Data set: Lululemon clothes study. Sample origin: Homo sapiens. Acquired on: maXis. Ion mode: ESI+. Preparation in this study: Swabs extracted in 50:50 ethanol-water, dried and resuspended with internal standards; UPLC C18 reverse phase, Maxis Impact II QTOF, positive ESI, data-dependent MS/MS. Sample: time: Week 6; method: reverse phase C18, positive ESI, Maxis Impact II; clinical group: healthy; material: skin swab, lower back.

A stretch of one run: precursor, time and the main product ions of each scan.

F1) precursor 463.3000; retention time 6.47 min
135.115	22
199.063	32
215.085	25
319.894	22
334.777	28
343.107	22
363.206	22
375.163	24
385.302	26
386.295	26
424.279	26
439.873	20
444.765	22
463.303	100

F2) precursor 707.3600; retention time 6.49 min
114.140	12
177.060	9
219.107	10
229.190	11
363.255	7
540.145	8
587.363	11
587.415	22
588.408	8
607.449	10
624.452	9
668.030	14
705.485	8
707.359	100

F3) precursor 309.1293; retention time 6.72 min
83.079	6
98.105	2
204.913	8
221.147	6
237.219	6
261.989	8
272.839	6
274.081	3
307.228	8
309.129	100

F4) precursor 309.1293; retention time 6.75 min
99.091	5
122.014	5
125.093	7
161.138	8
217.187	6
227.160	6
233.072	7
244.093	8
245.055	7
250.834	7
259.134	6
307.182	5
307.224	6
309.131	100

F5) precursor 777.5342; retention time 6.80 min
171.099	12
267.129	16
301.879	15
371.158	11
384.185	14
499.227	12
591.366	10
593.368	12
604.074	16
609.770	14
700.055	13
739.411	12
774.574	12
777.529	100

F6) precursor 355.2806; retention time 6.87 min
217.043	19
228.059	13
235.239	30
297.184	26
300.891	15
331.365	17
345.202	13
353.154	15
355.280	100

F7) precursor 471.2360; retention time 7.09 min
90.976	8
151.092	12
165.090	8
195.112	10
208.060	10
391.345	13
392.299	9
392.341	9
393.353	10
409.359	10
438.300	10
463.261	12
469.255	13
471.238	100

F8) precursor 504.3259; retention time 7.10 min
89.060	33
90.060	14
133.074	15
166.095	17
177.113	32
265.177	17
285.139	15
334.191	15
348.987	14
389.265	14
395.719	15
472.341	15
493.327	16
504.322	100

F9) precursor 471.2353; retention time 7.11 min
85.103	16
111.122	16
188.108	16
189.169	17
190.009	15
218.813	15
269.792	16
285.281	31
297.731	18
333.172	16
391.345	60
392.280	18
451.486	16
471.233	100

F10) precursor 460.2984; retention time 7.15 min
89.061	15
127.150	16
144.078	13
179.085	15
346.227	11
351.696	16
366.145	11
423.329	15
424.362	12
437.771	14
449.820	11
457.803	11
458.353	24
460.299	100

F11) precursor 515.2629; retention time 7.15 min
89.064	25
133.093	17
155.071	20
329.301	21
395.323	15
417.767	14
433.183	17
434.365	20
434.987	17
435.376	31
450.724	18
467.230	18
482.304	16
515.263	100

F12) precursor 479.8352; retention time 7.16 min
87.113	50
133.083	73
178.116	100
330.756	63
333.187	65
334.111	62
373.210	62
373.244	52
373.718	75
376.178	52
451.366	62
459.027	54
465.205	46
465.248	58

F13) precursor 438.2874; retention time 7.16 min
89.061	22
103.039	28
111.120	22
133.088	41
151.094	24
175.097	27
185.137	31
186.079	26
247.086	23
247.189	30
285.298	27
421.835	30
436.784	26
438.293	100

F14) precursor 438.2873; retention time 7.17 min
81.073	15
89.060	15
107.089	12
133.088	30
166.087	14
188.102	12
220.898	12
285.273	14
329.182	13
358.979	12
393.203	12
436.263	12
436.779	14
438.286	100

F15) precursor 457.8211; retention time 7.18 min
89.059	61
133.088	46
141.168	41
143.108	50
155.183	48
177.118	59
197.229	100
244.921	46
254.128	52
307.179	48
405.276	59
437.241	52
449.308	50
449.798	56

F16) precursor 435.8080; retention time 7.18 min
90.984	71
133.085	84
141.172	87
177.108	66
232.132	71
233.073	100
277.099	74
283.175	76
329.189	87
329.272	71
329.687	74
352.170	71
367.179	89
381.092	97

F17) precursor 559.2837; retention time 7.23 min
175.131	19
241.100	21
326.170	25
339.165	20
397.238	20
428.245	31
439.336	27
440.351	21
447.294	20
479.385	20
479.453	30
524.753	21
537.009	28
559.288	100

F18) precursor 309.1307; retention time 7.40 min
139.105	12
194.135	9
200.854	7
245.246	7
254.856	11
258.865	13
264.240	9
287.147	12
305.840	6
307.263	8
309.131	100

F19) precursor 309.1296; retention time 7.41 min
91.062	9
109.062	10
113.056	9
149.130	11
200.854	7
219.875	9
263.228	6
271.125	11
309.131	100

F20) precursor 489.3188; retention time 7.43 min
89.066	16
125.135	18
133.086	31
177.112	21
207.002	15
256.276	18
287.684	19
293.144	17
373.718	22
466.310	19
478.826	17
480.705	19
487.816	16
489.319	100

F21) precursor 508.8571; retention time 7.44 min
89.061	100
133.087	97
177.092	67
280.177	78
299.286	89
309.186	81
331.173	69
337.106	69
381.777	89
395.216	94
406.179	67
413.204	61
460.813	67
508.856	97

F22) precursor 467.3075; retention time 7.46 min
85.101	14
89.063	24
133.086	16
162.106	11
212.247	13
218.130	12
239.156	12
329.302	16
375.194	12
436.223	12
456.259	18
456.319	14
465.326	29
467.312	100

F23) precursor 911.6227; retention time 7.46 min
89.063	4
388.951	6
409.348	6
466.340	4
490.880	4
507.816	4
526.090	4
678.656	5
699.503	6
765.507	4
896.819	4
907.748	5
909.693	4
911.629	100

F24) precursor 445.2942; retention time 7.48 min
89.059	22
108.081	29
111.118	20
133.084	32
173.129	19
177.107	26
239.165	21
255.229	23
304.828	20
331.235	21
415.349	19
434.802	21
442.786	30
445.299	100

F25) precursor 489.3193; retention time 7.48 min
177.090	25
195.118	27
226.948	38
284.192	29
301.268	33
336.800	22
373.207	28
400.157	28
423.182	26
430.163	22
472.199	28
486.258	38
487.309	100
487.361	36

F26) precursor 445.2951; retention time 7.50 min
89.061	34
173.095	27
221.141	26
267.120	25
283.166	29
325.760	35
329.190	30
377.215	25
386.179	26
401.218	24
434.300	26
435.301	26
438.335	44
445.296	100

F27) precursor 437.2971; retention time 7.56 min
115.115	6
160.914	12
174.158	12
177.002	10
184.891	11
185.138	16
304.780	8
386.226	12
389.254	9
410.836	14
412.784	9
429.301	8
434.769	5
437.296	100

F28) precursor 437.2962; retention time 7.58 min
115.113	13
169.009	13
185.130	23
203.022	14
215.179	16
231.182	12
233.112	14
239.116	17
308.214	12
318.205	13
340.112	12
375.758	12
435.271	16
437.298	100

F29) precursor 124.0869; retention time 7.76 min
107.058	22
122.150	5
124.087	100

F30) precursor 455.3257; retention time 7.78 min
99.086	36
115.075	42
115.112	85
117.092	100
118.095	29
157.126	28
173.152	65
176.137	28
191.133	30
215.140	32
235.074	27
249.206	35
311.220	44
428.293	29

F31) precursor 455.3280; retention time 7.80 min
81.030	27
99.082	23
115.111	77
116.078	29
117.092	72
151.068	26
173.153	100
174.156	30
231.196	25
272.200	23
292.217	24
307.245	38
308.248	33
430.282	23

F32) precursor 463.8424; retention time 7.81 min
89.063	27
99.040	35
115.111	100
117.117	24
135.097	25
149.133	25
173.153	71
174.136	26
174.157	29
231.194	63
233.157	25
384.314	27
423.329	25
447.285	26

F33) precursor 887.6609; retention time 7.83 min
115.111	70
159.130	25
173.128	26
173.154	100
173.213	27
191.161	21
226.953	23
231.192	50
231.215	27
233.185	21
249.199	25
289.242	22
307.254	34
887.658	30

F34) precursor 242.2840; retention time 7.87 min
225.145	20
242.283	100

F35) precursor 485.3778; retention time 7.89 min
215.795	14
348.272	14
365.201	11
407.351	14
414.744	18
416.738	11
426.745	18
432.752	13
460.881	14
463.278	10
466.150	13
479.658	8
483.376	14
485.380	100

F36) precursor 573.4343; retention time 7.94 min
115.960	10
239.076	5
297.858	6
375.202	6
406.974	10
416.697	8
461.827	7
529.540	11
536.967	7
540.804	15
556.796	7
570.426	8
570.498	6
573.432	100

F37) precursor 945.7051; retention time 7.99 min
101.096	26
115.111	29
116.115	16
117.093	25
173.152	100
174.167	15
175.130	11
231.196	47
232.198	19
233.176	11
291.211	17
347.286	10
943.993	14
945.700	22

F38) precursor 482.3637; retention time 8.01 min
81.031	46
115.111	100
117.092	61
173.125	20
173.153	58
173.182	23
175.132	41
231.196	31
233.173	75
255.155	21
277.169	20
291.218	21
311.230	28
387.269	23

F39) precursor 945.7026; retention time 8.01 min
101.095	27
115.112	55
117.091	34
173.154	98
174.158	27
231.197	100
232.192	27
233.173	38
249.206	38
250.206	36
289.239	39
309.205	30
944.010	65
945.705	27

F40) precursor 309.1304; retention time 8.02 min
117.089	9
158.957	6
162.908	5
268.903	4
307.378	2
309.131	100

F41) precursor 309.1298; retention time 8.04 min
137.060	6
162.905	8
230.870	5
236.879	4
242.850	6
270.932	4
280.074	6
290.824	4
309.131	100

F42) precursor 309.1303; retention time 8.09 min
218.857	6
223.118	7
245.729	2
249.115	8
254.869	10
258.859	5
270.908	9
277.889	10
283.182	2
292.109	9
309.130	100

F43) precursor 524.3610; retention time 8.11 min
81.030	12
115.115	5
173.134	5
193.159	5
194.151	7
214.152	8
215.132	7
231.195	5
233.176	6
506.332	13
514.357	5
521.879	5
522.598	8
524.362	100

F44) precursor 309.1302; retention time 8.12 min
307.190	9
309.130	100

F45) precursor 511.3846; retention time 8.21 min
81.032	35
101.096	20
115.075	18
115.112	85
116.114	19
117.092	63
173.153	100
175.134	36
233.173	20
234.175	15
371.236	16
387.271	16
485.334	16
503.360	16

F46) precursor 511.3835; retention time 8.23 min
115.074	27
115.111	100
117.090	85
118.094	48
173.155	67
174.156	29
175.131	90
176.166	27
214.160	28
233.179	30
243.173	33
249.194	27
290.240	28
427.312	42

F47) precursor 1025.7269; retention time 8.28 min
250.208	7
349.255	10
392.849	6
555.388	8
570.351	7
823.707	7
876.740	10
891.633	8
933.349	6
1021.706	6
1021.785	7
1023.630	7
1023.699	7
1025.734	100

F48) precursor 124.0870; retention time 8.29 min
107.007	14
124.087	100

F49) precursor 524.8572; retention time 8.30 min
80.949	27
161.083	31
173.148	31
185.119	36
190.902	23
231.198	27
273.179	26
275.062	32
313.181	31
331.217	31
436.719	22
509.470	22
523.354	22
524.862	100

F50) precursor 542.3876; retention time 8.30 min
81.034	22
115.113	100
117.090	86
173.154	66
175.135	37
217.176	23
233.172	34
289.239	27
301.717	25
308.263	25
330.243	23
369.261	29
371.239	24
487.321	25

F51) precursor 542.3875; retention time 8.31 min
81.031	15
115.076	31
115.111	89
116.117	28
117.092	84
173.153	100
174.156	14
175.135	25
231.193	35
233.178	18
251.186	17
347.287	14
371.249	20
485.334	14

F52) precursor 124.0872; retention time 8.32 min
79.533	21
124.088	100

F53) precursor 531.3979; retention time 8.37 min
97.105	25
108.085	29
115.113	78
117.092	73
173.154	100
174.076	21
175.137	54
176.145	29
231.206	33
233.176	44
236.199	25
291.216	27
407.294	21
483.350	25

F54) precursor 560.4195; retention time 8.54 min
111.123	20
115.112	64
117.091	100
117.107	31
118.097	33
173.116	37
173.154	63
175.133	49
233.143	22
233.176	21
279.209	21
291.220	24
465.352	25
558.441	22

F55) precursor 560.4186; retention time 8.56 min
108.093	20
115.106	21
117.090	100
117.108	24
173.155	62
174.155	35
231.185	19
233.172	42
251.185	26
291.217	28
309.235	21
350.275	23
505.329	21
557.446	21

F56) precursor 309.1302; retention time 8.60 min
127.074	7
161.101	7
217.120	6
239.938	8
258.993	5
274.902	4
292.109	8
305.036	5
309.130	100

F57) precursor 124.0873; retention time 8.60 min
123.052	16
123.090	14
124.038	10
124.087	100

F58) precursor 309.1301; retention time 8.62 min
100.007	3
169.864	5
184.891	3
242.810	4
249.147	5
269.311	8
290.864	4
304.869	4
309.129	100

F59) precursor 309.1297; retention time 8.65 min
181.087	14
266.287	14
271.131	14
277.033	6
309.130	100

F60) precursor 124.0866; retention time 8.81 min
123.090	14
123.962	10
124.029	11
124.086	100

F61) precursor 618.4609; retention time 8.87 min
115.075	37
115.112	47
117.092	100
133.091	15
135.102	25
157.129	20
159.138	33
173.155	78
175.133	42
176.140	16
219.990	20
233.172	43
235.199	17
291.217	18

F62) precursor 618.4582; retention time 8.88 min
101.095	24
115.076	64
115.113	100
117.090	94
135.099	45
173.154	77
174.155	35
175.132	77
192.165	28
231.197	31
233.176	46
291.217	23
407.299	23
609.402	25

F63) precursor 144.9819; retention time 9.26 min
121.966	14
144.983	100

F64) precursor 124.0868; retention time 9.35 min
123.097	8
124.036	16
124.086	100
124.124	7

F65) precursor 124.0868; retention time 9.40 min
123.077	9
123.091	23
123.969	11
124.038	19
124.087	100

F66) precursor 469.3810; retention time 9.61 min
109.116	7
173.157	25
185.886	22
218.928	18
238.106	24
240.132	24
244.887	24
259.897	26
400.993	14
466.528	21
469.378	100

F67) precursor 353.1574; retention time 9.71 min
183.046	19
211.186	5
216.923	14
233.185	19
309.035	32
351.177	11
351.222	17
353.159	100

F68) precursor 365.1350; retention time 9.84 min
80.949	27
184.885	25
217.769	6
296.869	27
298.925	12
298.969	17
306.154	19
309.126	24
310.069	32
365.134	100

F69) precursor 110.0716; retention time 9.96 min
109.076	28
110.070	100
110.092	39
110.173	22

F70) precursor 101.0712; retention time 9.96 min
100.774	3
101.071	100
101.098	5
101.116	5
101.202	2

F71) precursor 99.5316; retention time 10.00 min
78.999	13
79.021	28
80.998	13
88.004	35
88.023	100
89.004	18
90.001	16
90.948	14
91.030	21
93.001	17
97.012	14
97.029	36
98.013	19
98.028	14
